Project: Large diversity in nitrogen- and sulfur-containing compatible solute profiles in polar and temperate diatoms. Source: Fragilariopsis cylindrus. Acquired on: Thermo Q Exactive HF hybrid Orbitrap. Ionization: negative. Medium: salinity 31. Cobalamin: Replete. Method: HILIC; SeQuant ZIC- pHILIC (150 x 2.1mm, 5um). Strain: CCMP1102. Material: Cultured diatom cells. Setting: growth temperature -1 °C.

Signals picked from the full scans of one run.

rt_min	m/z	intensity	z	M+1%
2.14	143.107	3.1e6	1	7
2.16	60.983	1.2e6	-	-
2.17	351.218	1.2e6	-	-
2.25	60.983	1.1e6	-	-
2.27	106.040	7.7e6	-	-
2.27	83.024	2.3e6	-	-
2.27	107.035	1.8e6	-	-
2.27	91.029	1.2e6	-	-
2.28	61.987	3.1e6	-	-
2.28	129.091	1.5e6	1	9
2.31	109.040	1.2e6	-	-
2.31	65.013	1.1e6	-	-
2.31	132.056	8.8e5	-	-
2.31	82.040	8.2e5	-	-
2.33	201.149	1.5e6	1	9
2.42	200.594	8.2e5	-	-
2.50	115.075	4.2e6	1	7
2.50	60.983	1.1e6	-	-
2.56	61.000	1.2e6	-	-
2.56	132.056	7.9e5	-	-
2.67	326.155	1.3e6	1	19
2.67	60.983	1.1e6	-	-
2.67	173.118	9.0e5	-	-
2.68	121.028	7.4e6	-	-
2.68	91.021	7.0e6	-	-
2.68	101.060	3.9e6	-	-
2.68	209.045	2.2e6	-	-
2.68	124.990	2.0e6	-	-
2.68	645.314	1.5e6	-	-
2.68	227.140	1.4e6	-	-
2.68	195.126	1.4e6	-	-
2.68	237.125	1.2e6	-	-
2.68	357.062	8.4e5	-	-
2.70	182.012	4.1e6	1	5
2.70	96.959	1.5e6	-	-
2.85	106.040	4.0e6	-	-
2.85	255.233	2.9e6	1	22
2.85	107.035	1.2e6	-	-
2.91	166.054	1.2e6	1	9
2.93	60.983	1.1e6	-	-
